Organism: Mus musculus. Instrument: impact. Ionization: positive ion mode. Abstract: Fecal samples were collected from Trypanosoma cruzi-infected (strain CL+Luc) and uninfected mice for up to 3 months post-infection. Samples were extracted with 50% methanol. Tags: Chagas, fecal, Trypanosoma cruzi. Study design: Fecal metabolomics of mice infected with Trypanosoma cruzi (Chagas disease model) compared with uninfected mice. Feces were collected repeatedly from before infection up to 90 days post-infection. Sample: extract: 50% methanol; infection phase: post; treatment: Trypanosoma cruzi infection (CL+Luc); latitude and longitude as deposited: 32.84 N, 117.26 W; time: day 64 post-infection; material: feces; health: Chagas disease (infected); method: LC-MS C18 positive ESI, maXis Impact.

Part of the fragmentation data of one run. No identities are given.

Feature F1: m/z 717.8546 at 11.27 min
489.322;100.00
431.282;84.96
460.302;84.23
117.097;78.71
447.295;76.42
467.308;73.93
409.269;73.00
679.459;71.78
438.289;70.56
505.334;68.65
389.253;67.09
621.417;66.46
433.277;65.87
175.137;62.89

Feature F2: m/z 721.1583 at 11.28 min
721.158;100.00
460.301;4.51
679.458;4.46
447.293;4.43
431.279;4.42
438.289;4.22
467.310;4.15
489.320;4.07
117.096;3.90
496.331;3.81
389.252;3.77
402.260;3.58
433.277;3.56
409.269;3.37

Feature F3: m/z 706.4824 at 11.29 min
706.484;100.00
687.136;12.90
686.800;11.99
467.310;9.17
447.293;9.11
438.287;8.67
409.269;8.23
679.458;7.59
389.252;7.14
687.472;7.07
621.418;6.86
496.329;6.79
505.334;6.65
380.247;5.87

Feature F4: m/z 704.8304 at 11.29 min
701.811;100.00
702.146;62.45
701.476;61.08
702.480;34.79
447.293;33.84
679.456;33.64
686.802;31.96
505.333;31.42
438.289;29.98
621.416;28.17
467.309;27.22
687.135;26.03
389.252;25.05
409.267;24.93

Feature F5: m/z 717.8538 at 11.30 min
117.096;100.00
489.320;99.95
438.290;98.14
679.457;96.92
460.302;93.26
431.280;92.58
447.293;91.60
409.268;87.50
505.333;85.89
621.416;83.45
491.318;83.30
433.278;81.93
389.251;81.59
665.443;81.05

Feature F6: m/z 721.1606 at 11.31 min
721.161;100.00
460.302;4.61
438.289;4.46
117.097;4.31
447.294;4.19
431.281;4.12
467.312;4.04
489.323;3.96
679.459;3.67
433.278;3.63
409.270;3.61
621.419;3.57
402.261;3.35
496.331;3.34

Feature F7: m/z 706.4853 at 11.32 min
706.485;100.00
438.290;7.90
467.311;7.50
447.294;7.26
409.269;7.10
679.460;7.04
505.336;6.57
496.330;6.35
389.253;6.32
621.417;6.24
563.377;5.66
687.140;5.19
525.352;4.96
686.802;4.88

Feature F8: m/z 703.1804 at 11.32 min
701.480;100.00
447.294;88.89
467.311;88.32
438.290;82.37
409.270;81.21
679.460;81.05
505.336;75.00
621.417;70.84
563.376;70.00
496.331;66.32
389.253;64.95
525.351;53.08
380.248;49.26
117.097;46.05

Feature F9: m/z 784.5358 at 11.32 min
784.534;100.00
117.097;4.31
438.290;4.06
526.343;3.89
467.310;3.76
439.280;3.74
468.300;3.72
175.138;3.59
497.323;3.52
157.127;3.34
737.500;3.30
621.417;3.29
496.328;3.08
555.361;3.08

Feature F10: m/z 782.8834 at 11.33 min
117.097;100.00
175.138;99.41
497.322;79.74
468.301;78.08
438.290;70.80
439.282;69.53
737.503;68.55
447.294;68.26
157.127;67.92
555.364;66.50
526.343;66.31
679.459;66.02
233.178;63.92
779.528;60.01

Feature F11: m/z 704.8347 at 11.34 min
447.295;100.00
679.462;92.33
467.312;88.72
438.292;85.84
621.420;83.89
505.337;82.42
563.379;79.44
389.254;71.58
409.270;69.29
496.332;67.87
701.816;61.77
117.097;60.50
525.354;58.59
380.249;53.12

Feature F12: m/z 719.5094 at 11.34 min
460.305;100.00
431.282;96.97
117.097;96.88
679.459;91.50
433.278;91.36
447.295;91.21
665.445;88.77
438.290;87.16
489.323;83.45
175.138;81.40
563.378;80.52
621.419;80.37
491.320;79.05
409.270;77.20

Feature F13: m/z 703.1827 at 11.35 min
447.295;100.00
679.461;92.82
467.311;89.55
409.271;84.03
438.291;83.94
621.420;83.50
563.379;78.81
505.337;78.27
496.332;77.05
389.254;73.68
525.354;61.67
380.249;61.04
117.097;58.64
467.813;47.27

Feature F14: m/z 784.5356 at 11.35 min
784.537;100.00
526.344;4.95
497.325;4.21
468.303;4.19
439.281;3.97
157.128;3.80
555.362;3.72
467.311;3.53
496.334;3.52
410.260;3.48
117.097;3.48
438.292;3.39
737.501;3.30
679.457;3.25

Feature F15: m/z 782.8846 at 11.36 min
117.096;100.00
175.138;89.26
497.328;73.97
679.461;68.07
621.417;67.58
496.334;67.33
563.378;67.33
439.282;62.30
468.304;61.33
409.268;60.30
157.128;58.94
99.087;58.79
447.296;57.86
233.180;57.03

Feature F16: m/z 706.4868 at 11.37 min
706.487;100.00
679.462;7.12
438.291;6.78
447.296;6.57
467.311;6.48
496.333;6.24
409.271;6.06
505.337;5.83
621.420;5.51
389.254;5.26
563.378;5.20
525.354;4.47
117.097;4.17
380.249;4.09

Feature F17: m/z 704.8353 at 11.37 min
679.461;100.00
447.296;99.37
621.421;92.92
467.312;92.14
505.337;90.82
438.291;89.60
563.378;84.67
409.270;79.59
389.253;79.35
496.333;77.88
525.354;65.38
380.249;57.86
117.098;56.01
175.138;54.79

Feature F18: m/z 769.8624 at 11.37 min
769.862;100.00
446.288;4.32
475.310;4.05
504.328;3.90
447.294;3.66
737.505;3.62
721.163;3.61
417.269;3.55
621.420;3.53
467.313;3.41
533.350;3.26
679.460;3.26
505.336;3.24
117.098;3.16

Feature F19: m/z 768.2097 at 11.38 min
117.097;100.00
175.138;89.31
447.295;68.85
765.188;65.87
157.129;65.77
446.289;63.09
504.332;61.62
737.504;61.52
695.455;59.47
721.497;57.67
505.337;54.74
621.421;54.59
438.290;54.25
720.834;53.52

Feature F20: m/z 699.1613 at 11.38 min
447.295;100.00
117.097;79.98
621.421;79.88
505.336;77.88
679.462;77.78
438.291;77.64
389.254;74.32
563.378;72.71
467.313;70.80
409.271;66.60
175.138;60.35
496.334;57.23
525.353;50.15
380.249;44.92

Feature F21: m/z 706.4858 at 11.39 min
706.486;100.00
679.461;6.87
467.311;6.63
438.290;6.38
447.295;6.38
496.332;5.53
409.269;5.51
621.419;5.40
505.336;5.29
563.378;4.96
389.253;4.59
525.352;4.45
380.249;3.73
117.097;3.34

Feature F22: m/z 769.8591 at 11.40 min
769.860;100.00
438.289;4.37
117.097;3.92
446.288;3.80
504.330;3.80
475.310;3.61
505.335;3.41
409.269;3.36
679.461;3.17
467.311;3.16
737.502;3.15
175.138;3.13
721.161;3.01
563.376;2.94

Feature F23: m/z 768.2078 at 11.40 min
117.097;100.00
447.295;86.18
475.307;82.08
175.137;79.83
446.287;76.51
504.329;72.61
533.351;65.58
563.378;65.58
737.502;63.38
467.310;62.70
753.498;60.55
679.460;59.72
438.289;54.79
505.337;54.49

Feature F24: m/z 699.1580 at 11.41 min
447.295;100.00
505.336;93.16
679.460;83.50
563.377;83.25
389.253;82.81
467.311;78.61
409.268;77.34
117.097;77.25
438.290;76.66
621.419;74.17
496.331;68.21
175.138;66.46
380.249;53.52
233.179;47.02

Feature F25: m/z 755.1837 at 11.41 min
755.185;100.00
706.487;10.03
706.150;7.90
706.820;6.16
482.315;5.87
737.501;4.59
117.097;4.49
496.330;4.46
409.270;4.44
453.296;4.38
175.138;4.24
424.274;4.21
467.310;4.09
438.288;4.08

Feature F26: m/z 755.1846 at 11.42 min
755.185;100.00
706.487;8.91
706.152;5.76
424.275;5.12
706.823;5.08
438.291;4.94
482.317;4.79
453.297;4.79
511.336;4.52
737.502;4.43
117.098;4.17
505.336;4.15
467.310;4.10
447.295;4.00

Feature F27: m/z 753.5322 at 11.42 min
706.487;100.00
706.154;95.12
750.513;83.40
117.097;74.12
706.818;72.51
750.848;64.75
453.296;63.18
175.138;60.94
750.177;60.06
482.317;59.62
395.254;59.38
679.459;58.15
467.311;50.54
709.473;49.19

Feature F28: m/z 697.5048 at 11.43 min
438.290;100.00
447.295;94.78
117.097;91.11
467.311;85.35
409.269;76.76
505.336;74.32
496.332;72.46
380.248;68.65
175.138;66.89
389.253;64.16
563.376;64.16
621.417;61.38
679.461;57.96
525.352;52.05

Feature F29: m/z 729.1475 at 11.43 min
706.486;100.00
706.151;91.55
706.820;65.28
707.155;35.60
707.489;13.96
725.834;9.39
726.167;7.12
725.497;6.24
726.495;5.34

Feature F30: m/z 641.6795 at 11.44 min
641.680;100.00
438.289;4.59
496.330;3.86
467.312;3.39
460.310;3.29
87.052;3.26
133.092;3.16
389.238;3.11
418.254;3.00
563.364;2.94
447.283;2.91
525.357;2.91
489.321;2.78
518.346;2.64

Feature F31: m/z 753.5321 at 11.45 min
706.485;100.00
117.097;92.77
706.152;83.54
511.336;76.42
482.317;72.51
453.296;71.78
447.294;67.48
706.819;66.60
424.273;64.06
175.138;62.21
467.313;61.52
621.420;61.33
477.306;59.47
496.332;58.89

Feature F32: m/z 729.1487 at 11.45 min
706.486;100.00
706.152;88.38
706.820;71.48
707.154;35.89
707.490;15.86
725.831;15.83
725.494;13.04
726.166;12.10
726.500;5.27
707.824;4.60

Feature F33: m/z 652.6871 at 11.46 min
652.686;100.00
525.353;7.25
496.332;5.71
380.249;5.49
409.268;5.40
621.417;5.22
467.316;5.12
563.366;4.85
625.383;4.53
447.299;4.26
649.435;4.20
389.260;4.03
505.334;3.89
489.321;3.59

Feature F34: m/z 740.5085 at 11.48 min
740.507;100.00
721.161;19.78
720.826;19.70
721.494;11.06
117.097;6.17
467.311;6.05
737.500;5.19
563.374;5.11
438.292;5.07
489.323;4.96
447.294;4.86
389.252;4.81
431.284;4.74
402.259;4.64

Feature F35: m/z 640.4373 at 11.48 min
554.373;100.00
496.334;86.60
133.092;82.07
525.352;77.93
467.311;77.61
438.289;66.86
467.813;65.37
638.429;65.37
389.242;65.08
554.873;64.50
583.392;64.17
476.304;58.51
453.289;57.61
583.897;54.34

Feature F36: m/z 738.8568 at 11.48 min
735.834;100.00
735.500;65.67
736.168;59.62
721.158;40.23
736.505;34.50
720.823;32.59
721.496;24.02
117.096;20.08
467.309;17.38
679.462;16.96
433.276;16.89
489.323;16.63
518.343;16.10
621.419;15.89

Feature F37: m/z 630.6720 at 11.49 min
630.671;100.00
226.956;6.96
460.306;4.36
519.339;4.16
496.331;4.07
548.352;3.99
454.287;3.86
554.373;3.69
467.309;3.47
525.357;3.24
438.288;3.05
447.294;2.98
512.324;2.98
158.967;2.97

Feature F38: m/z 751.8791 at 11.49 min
453.294;100.00
117.097;75.88
482.316;70.41
424.274;69.68
511.338;69.48
438.289;68.07
679.459;64.84
505.334;63.62
175.137;61.87
540.357;61.08
467.310;60.89
737.501;57.13
447.295;56.69
395.254;55.13

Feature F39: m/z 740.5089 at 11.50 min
740.509;100.00
720.827;6.77
737.498;6.44
721.159;6.14
447.295;5.38
467.311;5.24
438.291;5.01
460.303;4.99
431.284;4.87
433.279;4.85
489.323;4.43
409.271;4.39
723.487;4.34
491.320;4.07

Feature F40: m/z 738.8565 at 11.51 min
735.837;100.00
736.171;68.60
735.500;61.47
736.497;48.49
720.826;42.65
467.312;38.75
117.097;38.35
438.292;35.86
389.253;34.67
496.330;33.37
721.162;32.54
525.354;31.08
489.324;30.57
679.461;30.37

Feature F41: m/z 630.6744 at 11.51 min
630.672;100.00
226.957;9.44
467.313;4.77
380.247;4.08
158.969;4.05
525.353;4.05
490.317;3.73
438.293;3.67
483.309;3.40
460.802;2.94
89.066;2.87
402.264;2.78
467.817;2.70
496.837;2.64

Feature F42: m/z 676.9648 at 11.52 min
674.698;100.00
674.952;82.21
674.452;80.00
675.199;45.13
675.457;45.03
117.098;44.55
475.306;43.64
403.252;42.82
461.291;41.56
449.269;38.31
175.138;37.53
482.315;35.91
533.342;34.97
651.439;34.74

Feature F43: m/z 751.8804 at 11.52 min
482.316;100.00
438.289;90.82
424.274;89.40
409.270;86.96
737.499;82.28
117.097;82.18
447.294;79.93
453.294;78.96
467.311;74.17
511.337;73.58
505.337;73.29
395.253;73.19
679.460;68.95
496.330;65.82

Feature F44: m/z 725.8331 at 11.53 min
725.835;100.00
706.488;56.40
706.155;55.22
706.822;33.52
707.156;13.57
409.271;8.94
438.292;8.74
722.165;8.41
496.334;8.38
467.312;7.87
447.296;7.27
117.098;7.26
679.460;6.73
621.421;6.65

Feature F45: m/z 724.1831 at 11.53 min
721.163;100.00
720.827;69.19
721.497;65.53
721.832;32.74
706.153;28.52
706.488;26.66
722.166;12.95
706.823;12.42
722.492;9.14
679.461;7.21
447.298;6.85
467.312;6.45
409.271;5.98
389.254;5.55

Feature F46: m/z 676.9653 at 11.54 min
674.952;100.00
674.700;88.79
674.441;58.18
675.205;55.18
133.092;48.80
675.459;46.69
117.098;42.81
389.248;41.96
417.263;33.83
482.310;33.46
115.082;33.32
621.415;33.20
540.358;31.70
175.139;31.58

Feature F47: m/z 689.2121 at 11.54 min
689.212;100.00
687.140;47.10
686.808;34.38
687.474;24.19
117.097;9.41
679.461;7.82
175.137;7.32
505.335;7.28
133.093;5.30
460.306;5.20
108.094;4.99
525.354;4.99
686.462;4.73
438.288;4.63

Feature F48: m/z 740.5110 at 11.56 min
740.512;100.00
431.285;4.95
460.304;4.58
409.274;4.19
496.334;4.14
737.505;4.09
467.314;4.08
489.325;3.99
438.292;3.80
679.466;3.73
117.098;3.66
518.350;3.36
723.487;3.27
433.281;3.21

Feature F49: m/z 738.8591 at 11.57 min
489.323;100.00
467.314;99.61
117.098;94.73
431.284;90.84
438.292;89.02
409.272;87.59
723.490;86.51
447.297;84.59
433.279;83.90
460.306;82.27
496.333;80.75
621.419;79.62
679.463;76.46
518.350;75.78

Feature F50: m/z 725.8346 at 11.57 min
725.836;100.00
706.489;16.00
706.154;15.80
706.822;9.14
438.292;8.22
467.313;8.03
496.334;7.89
409.271;7.39
447.296;7.14
679.464;6.35
505.337;6.09
389.255;6.07
380.251;5.73
621.421;5.43

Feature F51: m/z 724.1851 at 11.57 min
721.164;100.00
720.831;75.29
721.500;62.70
706.155;45.34
706.489;39.55
721.837;34.81
438.292;30.35
679.462;29.20
467.314;28.96
447.295;27.51
409.272;26.95
505.338;25.59
496.335;25.24
621.421;24.12

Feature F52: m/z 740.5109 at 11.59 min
740.511;100.00
460.304;4.51
737.502;3.96
438.291;3.92
447.295;3.91
117.097;3.88
409.271;3.70
402.263;3.61
467.313;3.61
496.334;3.59
431.283;3.58
489.323;3.36
433.280;3.27
518.345;3.08

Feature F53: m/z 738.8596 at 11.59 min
467.313;100.00
460.305;98.18
431.284;92.66
117.098;91.61
438.292;90.40
489.325;89.85
175.139;86.92
723.489;84.71
447.295;84.55
433.279;83.72
518.345;82.01
679.462;81.68
409.271;77.70
496.334;76.88

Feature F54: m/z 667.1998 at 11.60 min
667.198;100.00
663.945;5.13
446.288;4.14
226.956;4.07
417.260;3.77
133.092;3.68
526.344;3.37
410.265;3.25
467.313;3.06
663.697;3.06
405.248;3.01
584.388;2.98
533.346;2.92
653.409;2.87

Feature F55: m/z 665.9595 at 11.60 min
663.440;100.00
663.700;79.63
665.959;66.12
117.098;57.56
226.957;54.02
663.941;46.63
158.969;45.49
475.313;41.76
541.350;38.33
664.440;36.97
621.411;36.74
468.304;36.62
175.140;35.48
447.300;33.11

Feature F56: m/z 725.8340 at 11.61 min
725.834;100.00
467.312;7.69
438.291;7.09
496.332;6.68
409.270;6.63
679.461;6.14
447.295;5.86
525.354;5.62
621.419;5.41
389.254;5.36
563.378;4.99
505.337;4.79
117.097;4.61
380.249;4.42

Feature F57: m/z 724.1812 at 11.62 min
467.311;100.00
438.290;98.54
447.295;94.09
679.462;91.94
721.161;91.11
496.333;86.87
621.419;84.03
409.269;83.64
563.378;79.54
505.336;75.05
389.253;70.36
117.097;62.45
380.250;62.01
525.351;59.62

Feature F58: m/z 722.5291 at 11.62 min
438.291;100.00
467.311;95.70
496.332;93.60
447.294;83.15
409.270;82.71
679.462;79.64
505.337;75.05
621.418;67.72
380.249;66.99
525.353;65.82
563.378;64.40
720.827;62.45
389.253;61.28
117.097;53.56

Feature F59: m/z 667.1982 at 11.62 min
667.197;100.00
158.970;4.45
438.293;3.59
482.314;3.21
489.320;3.16
496.333;3.10
525.349;3.02
226.957;2.94
175.138;2.92
431.278;2.91
663.694;2.82
621.422;2.81
475.304;2.77
547.357;2.76

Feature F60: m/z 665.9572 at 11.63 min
226.955;100.00
663.444;82.76
663.693;80.42
665.957;79.90
117.098;79.59
496.330;65.81
432.272;59.97
540.354;57.31
663.936;56.67
175.138;52.82
505.333;49.68
157.126;45.87
133.092;44.88
525.354;44.36

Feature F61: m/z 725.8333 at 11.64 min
725.833;100.00
467.311;7.14
438.290;7.06
496.331;6.26
679.460;5.99
447.295;5.76
409.269;5.67
505.336;5.26
525.352;5.06
621.418;4.96
380.249;4.45
389.253;4.16
563.378;4.15
117.097;3.86

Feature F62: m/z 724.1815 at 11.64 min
447.293;100.00
467.310;96.88
679.460;95.56
438.290;91.99
496.332;89.94
409.270;87.45
621.418;75.73
505.335;74.27
389.252;71.73
563.376;70.26
525.351;69.43
380.248;57.18
117.097;52.29
175.138;51.90

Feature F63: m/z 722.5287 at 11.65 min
438.290;100.00
467.311;90.33
496.331;88.18
447.295;82.47
409.269;79.54
679.460;79.20
505.336;70.31
525.352;67.97
621.420;65.33
389.254;65.19
380.248;59.57
563.377;57.76
117.097;52.64
467.813;52.25

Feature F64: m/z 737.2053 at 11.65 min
460.304;100.00
438.290;85.16
489.321;84.81
467.311;78.37
117.097;73.10
431.284;71.29
518.347;69.97
409.269;68.75
723.484;68.51
402.262;66.26
496.332;65.62
447.295;63.92
433.279;61.67
679.460;61.57

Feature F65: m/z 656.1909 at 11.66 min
656.190;100.00
533.351;3.65
511.341;3.53
424.278;3.35
504.330;3.16
652.690;3.12
489.328;3.05
395.257;3.04
562.379;3.04
482.318;2.96
446.287;2.81
453.297;2.80
584.384;2.78
652.934;2.76

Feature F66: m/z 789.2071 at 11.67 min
789.209;100.00
740.511;4.90
117.097;4.17
504.331;4.03
467.310;3.88
446.287;3.70
438.296;3.59
475.309;3.59
447.295;3.53
505.337;3.45
175.138;3.41
533.347;3.39
740.175;3.23
496.331;3.16

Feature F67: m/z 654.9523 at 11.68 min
652.937;100.00
652.692;95.07
490.325;93.36
424.279;76.37
591.397;73.63
157.127;69.19
518.349;67.72
652.432;66.75
417.274;61.82
504.832;59.86
226.959;59.62
621.405;59.62
439.283;59.13
496.319;58.64

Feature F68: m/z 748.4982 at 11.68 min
725.835;100.00
725.500;89.65
726.169;67.43
726.505;37.45
726.838;15.36
745.179;6.17
744.847;6.09
745.509;5.84
727.173;5.08

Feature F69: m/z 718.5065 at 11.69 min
438.289;100.00
447.294;98.88
117.097;92.24
409.270;91.06
505.338;89.55
467.311;85.74
496.332;84.86
563.378;81.10
389.253;79.49
679.461;77.64
621.419;76.07
525.354;65.04
175.137;64.45
380.249;55.76

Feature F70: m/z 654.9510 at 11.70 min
652.440;100.00
389.246;93.16
562.374;93.16
117.097;88.53
380.248;88.53
460.298;86.67
652.687;85.11
453.293;83.84
477.306;78.91
438.289;77.00
548.358;74.85
99.087;73.29
519.337;72.66
446.284;71.73

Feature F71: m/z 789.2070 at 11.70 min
789.208;100.00
504.329;4.45
475.310;4.24
446.287;4.12
117.098;3.63
740.514;3.63
438.291;3.61
467.311;3.54
533.350;3.23
563.377;3.22
562.371;3.20
447.294;3.18
725.834;3.16
175.137;3.12

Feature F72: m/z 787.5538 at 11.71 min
175.138;100.00
504.329;92.63
475.309;91.06
409.269;90.67
117.098;90.28
740.175;86.04
417.266;80.57
467.314;80.27
447.296;77.00
562.373;76.81
740.510;74.85
737.501;73.29
438.291;72.61
446.287;72.51

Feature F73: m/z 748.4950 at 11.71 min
725.832;100.00
725.498;90.72
726.168;69.73
726.502;33.30
726.838;14.01
745.176;9.50
744.840;8.25
745.515;6.77
727.176;5.14
745.843;4.13

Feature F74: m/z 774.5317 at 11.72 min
774.531;100.00
725.831;12.47
725.498;8.95
726.164;6.13
467.309;4.64
453.294;4.61
409.269;4.39
511.335;4.28
438.288;4.24
117.097;3.99
540.357;3.78
496.333;3.60
424.273;3.56
482.314;3.46

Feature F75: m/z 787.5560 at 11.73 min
117.098;100.00
504.331;95.26
447.294;83.84
175.138;82.91
446.285;74.41
438.291;73.54
475.308;71.14
467.313;70.36
409.267;69.24
157.127;69.09
505.336;68.02
99.087;65.62
562.370;64.84
621.417;64.01

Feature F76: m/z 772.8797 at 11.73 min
725.835;100.00
725.497;61.67
726.166;55.91
769.863;37.74
117.097;36.82
453.296;36.74
769.523;33.79
482.316;32.52
726.500;31.25
496.330;30.86
175.138;30.49
679.459;29.86
467.309;27.03
389.253;26.56

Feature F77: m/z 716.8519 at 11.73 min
714.977;100.00
714.728;90.48
714.476;82.08
438.291;58.64
715.227;57.71
447.295;56.93
409.269;50.24
117.097;49.37
467.309;49.17
496.331;46.92
505.333;43.12
175.138;41.38
389.254;40.53
621.421;36.82

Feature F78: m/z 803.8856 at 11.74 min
803.883;100.00
725.833;5.46
468.304;4.82
725.491;4.27
737.501;4.03
555.369;4.00
117.096;3.96
497.325;3.83
526.346;3.24
496.328;3.21
726.167;3.11
438.291;3.00
795.543;2.99
226.954;2.86

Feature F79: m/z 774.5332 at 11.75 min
774.533;100.00
725.498;9.12
725.834;9.07
726.169;5.88
482.317;4.96
511.336;4.65
117.097;4.31
424.276;3.88
438.290;3.87
525.354;3.61
679.461;3.38
453.296;3.36
540.359;3.30
496.333;3.22

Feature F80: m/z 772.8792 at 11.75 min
725.831;100.00
725.500;91.89
726.170;64.21
511.339;47.09
175.138;44.75
117.097;44.29
482.316;41.77
453.295;40.67
395.255;38.18
424.276;37.18
467.314;37.08
438.292;36.62
621.417;34.79
540.359;33.23

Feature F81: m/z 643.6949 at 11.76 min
640.913;100.00
641.427;96.78
640.411;89.06
641.934;62.74
431.281;60.64
525.350;38.65
641.685;36.55
496.331;36.28
402.264;34.45
526.336;34.03
467.315;32.35
409.271;32.08
425.264;32.08
511.337;31.10

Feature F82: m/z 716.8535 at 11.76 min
714.730;100.00
714.980;98.78
714.478;73.14
715.228;63.48
438.291;55.66
467.313;52.78
447.295;51.71
409.269;48.97
505.338;46.46
496.332;46.29
389.253;42.33
175.138;42.31
563.377;40.04
117.098;35.84

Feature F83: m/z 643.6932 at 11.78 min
640.409;100.00
640.913;99.85
641.423;77.69
438.289;47.97
641.927;35.40
373.240;34.77
641.685;34.28
518.339;33.54
467.308;32.18
548.358;31.81
367.227;30.59
395.252;29.96
554.375;29.35
577.381;29.22

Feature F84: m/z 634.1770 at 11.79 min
634.176;100.00
226.955;16.03
158.970;7.49
631.403;7.15
630.923;5.00
90.984;3.92
632.414;3.59
606.395;3.07
525.351;2.91
446.287;2.86
496.333;2.62
591.397;2.58
609.390;2.44
453.297;2.37

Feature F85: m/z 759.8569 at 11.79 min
759.857;100.00
740.510;10.88
740.172;9.96
740.846;7.76
467.312;5.34
460.307;4.15
489.322;4.08
409.270;4.07
438.296;3.93
380.249;3.85
431.283;3.81
741.173;3.80
621.418;3.77
496.328;3.60

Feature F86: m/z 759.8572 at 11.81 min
759.855;100.00
740.506;7.56
740.170;6.99
740.843;5.36
431.284;5.33
489.324;4.90
460.303;4.85
438.289;4.79
117.097;4.74
175.138;4.17
518.344;3.92
737.501;3.74
491.319;3.71
467.310;3.66

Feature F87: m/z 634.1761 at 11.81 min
634.176;100.00
226.955;19.47
631.403;10.28
496.330;5.76
438.285;5.01
158.968;4.95
518.347;3.56
117.097;3.38
519.335;3.29
632.408;3.19
554.370;2.93
612.420;2.87
548.358;2.52
525.350;2.46

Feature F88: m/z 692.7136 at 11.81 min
692.713;100.00
689.455;18.16
689.208;7.61
496.332;6.35
117.098;6.24
678.455;4.57
99.088;4.34
540.362;4.31
233.178;4.26
689.716;4.13
525.357;4.02
656.441;4.02
570.371;3.99
381.240;3.84

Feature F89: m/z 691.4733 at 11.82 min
689.458;100.00
689.208;74.80
691.468;57.13
688.963;49.46
689.956;28.42
689.704;28.27
133.091;24.04
117.097;23.96
490.317;23.23
226.954;22.79
447.286;21.11
467.311;20.09
87.051;19.95
157.127;18.85

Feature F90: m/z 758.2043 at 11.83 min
755.185;100.00
117.097;89.06
431.282;88.62
460.303;77.00
754.854;75.68
438.294;74.37
755.521;72.02
489.324;71.68
467.310;68.70
723.483;64.16
409.273;62.21
679.462;60.35
496.331;59.03
740.173;58.98

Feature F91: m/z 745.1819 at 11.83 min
745.182;100.00
725.835;57.23
725.500;51.22
726.168;34.77
726.502;14.07
741.512;7.62
467.311;7.37
496.332;7.25
409.271;6.93
438.289;6.92
447.295;6.58
505.337;6.53
726.837;6.16
737.506;5.84
